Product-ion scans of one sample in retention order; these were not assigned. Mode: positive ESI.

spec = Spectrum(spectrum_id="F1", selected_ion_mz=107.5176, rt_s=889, peak_mz=[86.007, 87.004, 88.005, 90.903, 95.012, 98.952, 103.995, 104.019, 105.019], ab=[999, 396, 140, 66, 838, 91, 111, 161, 111])

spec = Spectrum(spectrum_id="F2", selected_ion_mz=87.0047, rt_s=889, peak_mz=[86.007, 86.060, 86.308, 87.005], ab=[999, 70, 35, 592])

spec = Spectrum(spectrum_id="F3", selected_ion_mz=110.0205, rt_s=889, peak_mz=[77.999, 86.007, 87.005, 96.010, 98.015, 99.014, 105.015, 110.021], ab=[60, 61, 999, 725, 81, 281, 64, 86])

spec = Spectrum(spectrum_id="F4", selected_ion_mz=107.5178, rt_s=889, peak_mz=[84.015, 86.007, 87.003, 89.968, 90.906, 95.013, 96.010, 97.008, 98.015, 104.016], ab=[81, 999, 68, 78, 76, 342, 217, 112, 137, 110])

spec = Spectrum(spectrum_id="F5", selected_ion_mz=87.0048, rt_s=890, peak_mz=[86.007, 87.004], ab=[999, 261])

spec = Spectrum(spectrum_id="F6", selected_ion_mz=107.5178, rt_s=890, peak_mz=[77.001, 86.007, 87.003, 95.011, 96.010, 96.035, 97.947], ab=[300, 729, 544, 999, 285, 105, 79])

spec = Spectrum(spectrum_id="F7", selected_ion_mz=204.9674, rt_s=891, peak_mz=[91.958, 105.031, 113.968, 114.972, 115.975, 116.978, 128.952, 129.073, 146.961, 153.935, 159.975, 160.015, 163.938, 169.024, 169.976, 171.082, 172.028, 172.979, 175.040, 176.952, 181.056, 183.033, 185.055, 192.040, 193.042, 194.989, 195.081, 202.861], ab=[67, 119, 84, 74, 70, 63, 112, 123, 98, 77, 119, 77, 67, 60, 63, 95, 256, 98, 249, 123, 70, 95, 91, 999, 119, 91, 84, 67])

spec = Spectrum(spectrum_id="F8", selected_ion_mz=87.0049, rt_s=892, peak_mz=[77.001, 85.011, 87.006], ab=[138, 134, 999])

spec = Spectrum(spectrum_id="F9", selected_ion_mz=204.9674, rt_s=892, peak_mz=[105.035, 114.983, 127.035, 130.973, 132.987, 133.979, 139.986, 146.963, 149.014, 159.970, 160.019, 166.092, 172.028, 175.040, 176.020, 181.952, 183.041, 185.062, 186.955, 188.057, 192.037, 193.043, 194.980, 198.990, 200.934, 201.056, 203.025, 204.969], ab=[329, 126, 145, 171, 164, 177, 171, 114, 209, 145, 626, 133, 696, 126, 177, 164, 164, 322, 145, 120, 999, 133, 259, 126, 177, 158, 133, 525])

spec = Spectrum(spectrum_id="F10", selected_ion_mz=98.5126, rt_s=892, peak_mz=[78.000, 87.005, 90.947, 95.012, 96.010], ab=[76, 927, 79, 49, 999])

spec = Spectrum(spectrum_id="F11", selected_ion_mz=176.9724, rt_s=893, peak_mz=[113.915, 113.963, 113.983, 114.144, 115.982, 116.974, 128.954, 135.870, 135.947, 136.008, 140.954, 141.958, 146.961, 148.985, 149.987, 150.017, 153.004, 153.978, 154.963, 155.979, 157.973, 158.959, 159.937, 159.972, 163.058, 173.018, 173.986, 176.972], ab=[88, 102, 93, 102, 136, 78, 336, 73, 122, 180, 127, 190, 93, 93, 151, 83, 132, 127, 141, 97, 102, 409, 107, 258, 102, 127, 93, 999])

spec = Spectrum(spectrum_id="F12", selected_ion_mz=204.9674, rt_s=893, peak_mz=[105.035, 123.948, 128.954, 130.964, 131.975, 140.982, 143.086, 146.960, 147.961, 159.969, 160.016, 161.106, 163.940, 165.962, 172.029, 175.043, 176.971, 181.949, 181.983, 183.032, 184.034, 185.065, 186.955, 187.933, 188.071, 192.041, 194.977, 200.047], ab=[126, 104, 224, 104, 180, 153, 115, 262, 186, 268, 650, 120, 213, 142, 388, 87, 164, 442, 191, 317, 191, 284, 109, 131, 109, 999, 115, 202])

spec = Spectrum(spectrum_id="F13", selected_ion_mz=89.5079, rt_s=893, peak_mz=[86.007, 87.004], ab=[60, 999])

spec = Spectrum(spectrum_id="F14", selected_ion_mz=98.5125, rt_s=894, peak_mz=[77.999, 87.005, 88.003, 96.010, 97.011], ab=[99, 861, 41, 999, 59])

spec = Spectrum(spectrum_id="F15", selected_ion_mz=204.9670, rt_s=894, peak_mz=[88.969, 114.971, 128.061, 128.951, 134.961, 137.012, 146.963, 150.018, 153.983, 159.967, 160.015, 162.022, 163.941, 167.969, 172.031, 176.048, 176.848, 177.984, 181.032, 181.952, 183.011, 183.038, 185.061, 186.955, 192.037, 200.880, 201.933, 204.968], ab=[381, 371, 227, 412, 227, 340, 258, 330, 340, 598, 628, 340, 278, 309, 505, 288, 371, 360, 463, 536, 443, 319, 999, 525, 937, 319, 247, 391])

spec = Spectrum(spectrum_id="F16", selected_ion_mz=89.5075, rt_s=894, peak_mz=[77.999, 86.006, 87.005], ab=[53, 42, 999])

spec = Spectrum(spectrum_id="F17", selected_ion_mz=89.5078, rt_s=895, peak_mz=[87.005], ab=[999])

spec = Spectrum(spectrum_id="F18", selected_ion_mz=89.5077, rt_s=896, peak_mz=[77.998, 87.005], ab=[40, 999])

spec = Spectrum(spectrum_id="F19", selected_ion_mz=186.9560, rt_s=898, peak_mz=[74.954, 91.956, 97.969, 107.952, 114.971, 115.967, 117.923, 117.981, 118.944, 119.951, 119.978, 123.944, 125.962, 128.950, 131.975, 135.946, 136.953, 145.929, 153.960, 156.998, 159.972, 161.943, 161.972, 163.942, 178.991, 179.961, 181.951, 184.987], ab=[128, 199, 269, 115, 468, 96, 109, 263, 279, 445, 138, 138, 131, 230, 208, 391, 275, 163, 340, 112, 157, 173, 163, 381, 131, 131, 999, 99])

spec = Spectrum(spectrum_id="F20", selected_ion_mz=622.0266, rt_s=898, peak_mz=[132.929, 187.004, 204.978, 206.969, 225.934, 244.934, 245.939, 246.917, 247.928, 265.946, 267.952, 274.939, 285.970, 288.936, 289.936, 292.921, 309.956, 331.958, 349.933, 349.969, 364.888, 393.970, 450.272, 455.998, 511.713, 515.551, 549.551, 622.032], ab=[57, 64, 55, 77, 84, 62, 146, 117, 114, 97, 59, 67, 77, 64, 57, 74, 126, 193, 59, 64, 82, 109, 59, 69, 69, 64, 79, 999])

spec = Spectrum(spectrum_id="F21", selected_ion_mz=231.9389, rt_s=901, peak_mz=[92.059, 115.978, 129.949, 158.960, 160.907, 164.951, 165.074, 168.929, 175.027, 176.038, 178.988, 183.916, 183.945, 184.052, 188.037, 188.924, 189.996, 194.949, 204.945, 207.950, 208.881, 208.942, 211.938, 216.070, 226.973, 228.883, 230.065, 230.091], ab=[127, 98, 103, 132, 103, 127, 122, 176, 98, 98, 98, 103, 127, 78, 83, 78, 88, 122, 181, 78, 113, 83, 88, 147, 127, 132, 108, 999])

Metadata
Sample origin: Citrus sinensis
Mass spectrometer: maXis 4G
Preparation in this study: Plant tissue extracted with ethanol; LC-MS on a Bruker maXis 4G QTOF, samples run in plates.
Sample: hlb disease rating: 4.5; health: Sick; genotype: rootstock: Swingle; strain: Valencia; material: Leaf
Title: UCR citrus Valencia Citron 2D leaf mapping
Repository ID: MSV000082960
